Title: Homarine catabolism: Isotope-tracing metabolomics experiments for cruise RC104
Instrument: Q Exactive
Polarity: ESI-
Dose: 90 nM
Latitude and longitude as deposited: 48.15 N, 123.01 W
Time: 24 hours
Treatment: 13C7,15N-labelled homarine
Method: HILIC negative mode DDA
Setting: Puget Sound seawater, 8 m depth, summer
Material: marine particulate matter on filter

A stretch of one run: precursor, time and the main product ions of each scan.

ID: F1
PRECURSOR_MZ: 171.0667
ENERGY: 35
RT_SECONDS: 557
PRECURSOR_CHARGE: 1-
   ProductMz    abundance
     65.0133         3604
     67.0288          358
     80.9156         6636
     81.0445          804
     89.0133         2272
     96.9589         1107
    105.0447         2197
    106.0398          733
    127.0755         1656
    127.1117          387
    129.0447          785
    130.0400         1995
    136.1568          351
    144.0194          419
    144.0556         3457
    153.9960          534
    157.8794          334
    171.0668        10000

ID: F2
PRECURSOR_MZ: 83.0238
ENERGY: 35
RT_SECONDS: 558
   ProductMz    abundance
     65.0134           86
     66.9581          136
     68.0004           50
     69.9925           55
     73.0564           53
     83.0239        10000

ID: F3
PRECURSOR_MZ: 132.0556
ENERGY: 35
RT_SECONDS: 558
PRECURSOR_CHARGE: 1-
   ProductMz    abundance
     64.0180          743
     64.9041          454
     65.0134         1418
     67.0290         7466
     77.0133          539
     81.0446         1731
     91.0290        10000
     93.0003          448
    105.0447         3394
    132.0557         9956

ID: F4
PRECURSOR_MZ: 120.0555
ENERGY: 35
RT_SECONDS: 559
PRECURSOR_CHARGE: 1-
   ProductMz    abundance
     59.9511          172
     65.0133          269
     79.0290          415
     80.9157         3489
     91.9286          207
     98.9109          181
    120.0556        10000

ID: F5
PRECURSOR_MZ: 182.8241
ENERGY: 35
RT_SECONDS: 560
   ProductMz    abundance
     78.9177         5620
     80.9156         5649
    182.8243        10000

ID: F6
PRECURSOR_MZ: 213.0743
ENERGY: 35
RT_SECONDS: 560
   ProductMz    abundance
     63.9612         1002
     64.9691         2018
     65.9685          131
     92.0493          297
     93.0527          362
    136.0428          238
    137.0464          147
    141.0006          325
    142.0042          438
    146.0966           99
    147.0999          765
    148.1123          148
    149.1156         1213
    156.0115          138
    157.0153          179
    213.0781        10000

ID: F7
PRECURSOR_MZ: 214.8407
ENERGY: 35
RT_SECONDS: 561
   ProductMz    abundance
     65.9570         5500
     66.9649        10000
     78.9177         3841
     80.9155          416
     92.0493          962
     93.0528         1861
    138.0386         1255
    139.0418          943
    142.9966         1132
    144.0000         2132
    144.0081         1752
    147.1000         3755
    149.1156         6189
    158.0075          674
    159.0107          948
    171.0193          595

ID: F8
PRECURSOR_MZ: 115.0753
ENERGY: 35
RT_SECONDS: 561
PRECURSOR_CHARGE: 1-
   ProductMz    abundance
     71.0127         1359
     71.0489         1246
     73.0395         1787
     76.9301          554
     77.0049          552
     84.9557          519
    115.0754        10000

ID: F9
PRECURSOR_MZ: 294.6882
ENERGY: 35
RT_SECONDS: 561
   ProductMz    abundance
     78.9177         3833
     80.9156         2172
    294.6886        10000

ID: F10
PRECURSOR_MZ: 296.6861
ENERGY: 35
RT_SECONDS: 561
   ProductMz    abundance
     78.9177         2325
     80.9156         3916
    296.6865        10000

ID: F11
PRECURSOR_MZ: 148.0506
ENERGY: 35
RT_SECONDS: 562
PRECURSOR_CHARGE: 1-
   ProductMz    abundance
     65.0133         2913
     65.9972         1522
     70.9677         1276
     88.9396         1025
     92.0493         5044
     96.8693         1139
    106.0400         3528
    128.0937         1395
    146.0966         5425
    148.0506        10000

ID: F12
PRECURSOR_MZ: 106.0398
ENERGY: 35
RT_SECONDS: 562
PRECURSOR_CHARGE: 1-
   ProductMz    abundance
     59.9953          268
     64.0181         1099
     65.0133         1544
     79.0290           80
    103.9190          123
    106.0399        10000

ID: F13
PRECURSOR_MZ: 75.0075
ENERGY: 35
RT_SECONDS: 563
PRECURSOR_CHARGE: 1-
   ProductMz    abundance
     51.4204          234
     52.3550          282
     52.5945          269
     59.9661         1595
     64.6802          298
     67.0420          280
     67.0802          290
     75.0076        10000

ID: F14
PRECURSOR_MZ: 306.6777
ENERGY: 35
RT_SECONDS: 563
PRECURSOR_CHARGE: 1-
   ProductMz    abundance
     78.9177         3699
     80.9156         6636
    306.6780        10000

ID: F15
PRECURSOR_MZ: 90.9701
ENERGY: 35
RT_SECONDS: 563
   ProductMz    abundance
     50.0024         1819
     50.0682           96
     59.9661          366
     64.0181          342
     65.0134          204
     70.0072          115
     74.9896         2166
     75.9611          342
     90.9702        10000

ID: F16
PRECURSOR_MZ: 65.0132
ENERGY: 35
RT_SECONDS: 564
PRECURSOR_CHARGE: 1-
   ProductMz    abundance
     64.0055          259
     64.9691          121
     65.0133        10000

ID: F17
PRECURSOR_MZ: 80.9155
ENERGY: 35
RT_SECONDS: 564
   ProductMz    abundance
     80.9156        10000

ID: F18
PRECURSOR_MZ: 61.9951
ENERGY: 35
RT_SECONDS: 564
   ProductMz    abundance
     61.9872        10000
     61.9952         2279

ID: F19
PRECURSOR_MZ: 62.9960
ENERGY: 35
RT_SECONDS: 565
   ProductMz    abundance
     62.9961        10000

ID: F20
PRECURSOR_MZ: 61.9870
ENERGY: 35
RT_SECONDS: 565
   ProductMz    abundance
     61.9872        10000
     61.9952         2365

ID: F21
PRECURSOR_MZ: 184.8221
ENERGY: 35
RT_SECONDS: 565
   ProductMz    abundance
     80.9156        10000
    184.8223         9404

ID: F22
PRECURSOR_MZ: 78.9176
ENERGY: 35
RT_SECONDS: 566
   ProductMz    abundance
     78.9176        10000

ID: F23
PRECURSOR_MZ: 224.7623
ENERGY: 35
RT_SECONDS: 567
   ProductMz    abundance
     78.9177          431
     80.9157          929
    184.8225           71
    224.7625        10000

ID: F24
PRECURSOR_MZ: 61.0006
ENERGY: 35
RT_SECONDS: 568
   ProductMz    abundance
     60.9919        10000

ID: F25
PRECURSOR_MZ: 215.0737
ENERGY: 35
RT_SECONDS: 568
   ProductMz    abundance
     65.9570         1191
     66.9649         2069
     78.9177          714
     92.0494          273
     93.0527          355
    138.0386          229
    139.0421          129
    142.9965          367
    143.9998          479
    144.0082          465
    147.0999          943
    149.1156         1307
    158.0074          183
    159.0107          249
    215.0737        10000

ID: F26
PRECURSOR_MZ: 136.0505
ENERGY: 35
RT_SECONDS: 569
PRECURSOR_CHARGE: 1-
   ProductMz    abundance
     50.9829         2717
     56.9180         3044
     61.9873         3137
     67.0137         2778
     67.0291         5835
     69.9385         2598
     73.0323         2827
     78.9177         8423
     80.9158         2932
     95.0241         3105
     96.0319         4038
    106.0399         4514
    109.0398         5137
    118.0398         5073
    136.0507        10000

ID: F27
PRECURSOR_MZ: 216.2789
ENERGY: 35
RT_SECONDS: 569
   ProductMz    abundance
     68.9691          448
     78.9177        10000
     80.9156         2064
    144.0082         1678
    158.8445          627

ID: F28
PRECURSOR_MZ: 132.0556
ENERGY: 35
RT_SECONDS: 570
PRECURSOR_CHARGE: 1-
   ProductMz    abundance
     64.0180          919
     65.0133         1696
     67.0290         5312
     77.0132          538
     81.0446         2126
     91.0290        10000
     93.0001          804
    105.0446         2878
    132.0557         9429

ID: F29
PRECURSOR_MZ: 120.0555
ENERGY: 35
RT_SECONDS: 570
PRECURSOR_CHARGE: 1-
   ProductMz    abundance
     65.0133          461
     79.0289          512
     80.9156         8799
    120.0556        10000

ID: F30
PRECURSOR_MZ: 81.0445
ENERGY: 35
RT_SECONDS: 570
   ProductMz    abundance
     80.9156        10000

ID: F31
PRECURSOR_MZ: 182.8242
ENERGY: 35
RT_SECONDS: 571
   ProductMz    abundance
     78.9177         5273
     80.9156         5513
    182.8243        10000

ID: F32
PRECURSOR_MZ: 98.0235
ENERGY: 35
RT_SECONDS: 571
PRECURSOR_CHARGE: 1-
   ProductMz    abundance
     69.9257          328
     70.0012          358
     70.0285          502
     72.9996          349
     91.9516          415
     98.0236        10000

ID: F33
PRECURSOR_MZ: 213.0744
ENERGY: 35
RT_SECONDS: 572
   ProductMz    abundance
     63.9612          986
     64.9691         1991
     65.9685          152
     92.0494          291
     93.0527          331
    136.0429          259
    137.0465          155
    141.0005          316
    142.0042          383
    146.0968           92
    147.0999          711
    148.1122          131
    149.1156         1130
    156.0115          164
    157.0154          210
    213.0781        10000

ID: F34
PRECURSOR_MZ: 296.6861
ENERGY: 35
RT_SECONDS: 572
   ProductMz    abundance
     78.9176         2211
     80.9156         3833
    296.6865        10000

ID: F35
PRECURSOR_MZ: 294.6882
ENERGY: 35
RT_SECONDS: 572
   ProductMz    abundance
     78.9177         3501
     80.9157         2101
    294.6888        10000

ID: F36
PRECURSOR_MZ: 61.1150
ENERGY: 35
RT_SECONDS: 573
   ProductMz    abundance
     60.9919        10000

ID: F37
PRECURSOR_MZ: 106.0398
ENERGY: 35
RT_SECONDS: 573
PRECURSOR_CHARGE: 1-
   ProductMz    abundance
     59.9953          323
     64.0181         1068
     65.0133         1465
     79.0290           83
    103.9191          122
    106.0399        10000

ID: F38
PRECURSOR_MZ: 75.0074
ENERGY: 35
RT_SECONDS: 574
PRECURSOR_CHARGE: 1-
   ProductMz    abundance
     50.4549          297
     52.9341          295
     53.4188          313
     59.3121          296
     59.9661         1937
     69.7951          278
     72.7480          255
     72.9919          497
     75.0075        10000

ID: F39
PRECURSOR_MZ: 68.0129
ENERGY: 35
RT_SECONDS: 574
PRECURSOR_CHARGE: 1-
   ProductMz    abundance
     50.0024         4026
     65.9973          316
     68.0130        10000

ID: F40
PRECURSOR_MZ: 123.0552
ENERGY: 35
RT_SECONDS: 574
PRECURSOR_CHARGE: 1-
   ProductMz    abundance
     52.0436          906
     56.9945         1270
     60.9919         1409
     64.0182         1158
     65.0134         1105
     81.0446        10000
     82.0286         3501
     82.0401          898
     95.0126          886
    123.0553         9482

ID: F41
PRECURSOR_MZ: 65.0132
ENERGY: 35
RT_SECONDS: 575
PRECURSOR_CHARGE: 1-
   ProductMz    abundance
     64.0055          269
     64.9691          182
     65.0133        10000

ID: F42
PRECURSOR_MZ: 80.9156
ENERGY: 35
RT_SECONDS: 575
   ProductMz    abundance
     80.9156        10000

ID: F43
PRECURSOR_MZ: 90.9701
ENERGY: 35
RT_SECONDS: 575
   ProductMz    abundance
     50.0024         1240
     59.0126          142
     59.9661          324
     64.0181          220
     65.0133          121
     74.9896         2014
     75.9610          313
     90.9702        10000

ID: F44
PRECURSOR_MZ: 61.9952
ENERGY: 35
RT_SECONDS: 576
   ProductMz    abundance
     61.9872        10000
     61.9952         2354

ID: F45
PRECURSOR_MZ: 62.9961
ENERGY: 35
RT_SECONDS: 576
   ProductMz    abundance
     62.9961        10000

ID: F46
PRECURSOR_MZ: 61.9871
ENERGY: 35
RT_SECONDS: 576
   ProductMz    abundance
     61.9871        10000
     61.9952         2235

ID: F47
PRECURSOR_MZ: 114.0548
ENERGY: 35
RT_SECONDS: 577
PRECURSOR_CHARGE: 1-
   ProductMz    abundance
     59.0127          115
     66.0335          243
     72.0079          436
     86.0234          155
    114.0549        10000

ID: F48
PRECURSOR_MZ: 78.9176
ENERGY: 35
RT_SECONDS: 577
   ProductMz    abundance
     78.9176        10000

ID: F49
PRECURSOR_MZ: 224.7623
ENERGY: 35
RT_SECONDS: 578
   ProductMz    abundance
     78.9177          509
     80.9157          845
    184.8226           67
    224.7626        10000

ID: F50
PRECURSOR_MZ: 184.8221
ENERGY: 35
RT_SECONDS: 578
   ProductMz    abundance
     80.9156        10000
    184.8222         9453

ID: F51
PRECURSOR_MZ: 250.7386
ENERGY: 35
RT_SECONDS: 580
   ProductMz    abundance
     78.9177         4431
     80.9156         3606
    250.7389        10000

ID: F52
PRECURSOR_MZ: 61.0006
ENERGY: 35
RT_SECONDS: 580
   ProductMz    abundance
     60.9919        10000

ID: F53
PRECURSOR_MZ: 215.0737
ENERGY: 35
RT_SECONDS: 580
   ProductMz    abundance
     65.9570         1049
     66.9649         2218
     78.9177          857
     80.9156          255
     92.0493          296
     93.0527          410
    134.8645          184
    138.0386          225
    139.0419          140
    142.9965          438
    143.9998          505
    144.0081          440
    147.1000          729
    149.1156         1301
    155.0011          127
    158.0075          189
    159.0109          239
    215.0737        10000

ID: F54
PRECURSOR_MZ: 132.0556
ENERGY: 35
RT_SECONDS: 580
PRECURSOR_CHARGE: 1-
   ProductMz    abundance
     64.0181          728
     65.0133         1301
     67.0289         6509
     69.0923          433
     70.0298          416
     77.0133          610
     81.0446         2107
     91.0289        10000
     93.0000         1128
    105.0447         3259
    107.9035          480
    132.0556         8052

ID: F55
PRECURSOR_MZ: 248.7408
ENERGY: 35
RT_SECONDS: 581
   ProductMz    abundance
     78.9177         7515
     80.9156          490
    248.7411        10000

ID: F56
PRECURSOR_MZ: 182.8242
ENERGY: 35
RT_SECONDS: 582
   ProductMz    abundance
     61.9872          256
     78.9177         5972
     80.9156         6011
    182.8243        10000

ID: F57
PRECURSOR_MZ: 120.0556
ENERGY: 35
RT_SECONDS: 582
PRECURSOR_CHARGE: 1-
   ProductMz    abundance
     51.8976          236
     61.9872         2301
     65.0132          268
     66.9503          252
     67.0417          275
     70.0982          247
     72.9235          256
     80.9157         3013
     93.0081          363
     94.9918          273
    120.0556        10000

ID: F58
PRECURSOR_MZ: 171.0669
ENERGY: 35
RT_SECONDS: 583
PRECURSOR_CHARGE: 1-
   ProductMz    abundance
     65.0133         2583
     73.0977          643
     78.9177        10000
     80.9156         2632
     81.0445          637
     89.0132         1450
     96.9588         1203
    105.0445         1350
    106.0397          826
    122.0565          414
    127.0754         3933
    129.0446          551
    130.0400          734
    134.8646         1105
    136.8620          528
    144.0556         3101
    171.0667         6934

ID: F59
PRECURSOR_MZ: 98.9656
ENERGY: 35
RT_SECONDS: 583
   ProductMz    abundance
     52.0412         5297
     60.0428         4902
     64.9159         5514
     69.0928         6019
     72.0286         4542
     82.9529        10000

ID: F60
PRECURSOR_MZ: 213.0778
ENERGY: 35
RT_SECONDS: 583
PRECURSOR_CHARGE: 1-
   ProductMz    abundance
     63.9613          908
     64.9691         2012
     65.9685          123
     66.9649           92
     92.0494          284
     93.0528          334
    136.0429          256
    137.0464          163
    141.0006          339
    142.0042          462
    147.0999          720
    148.1124          124
    149.1157         1201
    156.0118          138
    157.0155          165
    213.0781        10000

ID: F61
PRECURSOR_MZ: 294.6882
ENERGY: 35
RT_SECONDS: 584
   ProductMz    abundance
     78.9177         4045
     80.9157         1985
    294.6888        10000

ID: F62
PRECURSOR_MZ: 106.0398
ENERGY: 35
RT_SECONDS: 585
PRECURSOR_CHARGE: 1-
   ProductMz    abundance
     53.0806           58
     59.9954          338
     64.0181         1091
     65.0133         1390
     79.0289           67
    103.9190          172
    106.0399        10000

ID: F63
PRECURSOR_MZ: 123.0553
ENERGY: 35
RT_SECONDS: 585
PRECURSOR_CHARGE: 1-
   ProductMz    abundance
     58.0286         1119
     60.9919         1882
     70.0075         1168
     70.0834         1097
     73.0351         1114
     81.0446         7017
     82.0287         3125
    123.0554        10000

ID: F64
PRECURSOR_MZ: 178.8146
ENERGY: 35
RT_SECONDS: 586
   ProductMz    abundance
     78.9177          959
     80.9156         1322
    138.8744           55
    178.8145        10000

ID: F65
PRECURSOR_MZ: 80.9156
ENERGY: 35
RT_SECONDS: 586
   ProductMz    abundance
     80.9156        10000

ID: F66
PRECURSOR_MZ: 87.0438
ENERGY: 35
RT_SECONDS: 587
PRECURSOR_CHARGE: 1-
   ProductMz    abundance
     51.0085          427
     57.0876          523
     82.0494          550
     87.0439        10000

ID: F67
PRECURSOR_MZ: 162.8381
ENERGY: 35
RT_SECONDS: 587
   ProductMz    abundance
     78.9177          110
     80.9156         1549
    121.0509          162
    162.8384        10000

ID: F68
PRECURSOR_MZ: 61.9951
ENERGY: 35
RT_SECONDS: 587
   ProductMz    abundance
     61.9872        10000
     61.9952         2539

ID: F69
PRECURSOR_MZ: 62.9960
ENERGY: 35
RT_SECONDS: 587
   ProductMz    abundance
     60.9919           52
     62.9962        10000

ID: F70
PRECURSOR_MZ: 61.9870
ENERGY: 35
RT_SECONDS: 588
   ProductMz    abundance
     61.9872        10000
     61.9952         2751

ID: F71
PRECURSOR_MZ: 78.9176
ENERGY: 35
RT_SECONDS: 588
   ProductMz    abundance
     78.9177        10000

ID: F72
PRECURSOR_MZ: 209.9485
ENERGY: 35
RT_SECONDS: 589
   ProductMz    abundance
     61.9871        10000
     80.9156          455
    141.0005          732
    156.0116          571
    209.9485         4961

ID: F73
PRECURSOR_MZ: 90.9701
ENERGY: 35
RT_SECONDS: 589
   ProductMz    abundance
     50.0024         1598
     52.9490          101
     59.9033          101
     59.9662          226
     64.0181          363
     64.8950          130
     74.9896         2074
     75.9610          323
     90.9702        10000

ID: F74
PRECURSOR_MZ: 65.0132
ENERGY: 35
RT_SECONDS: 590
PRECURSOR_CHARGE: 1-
   ProductMz    abundance
     64.0055          250
     64.9691          151
     65.0133        10000
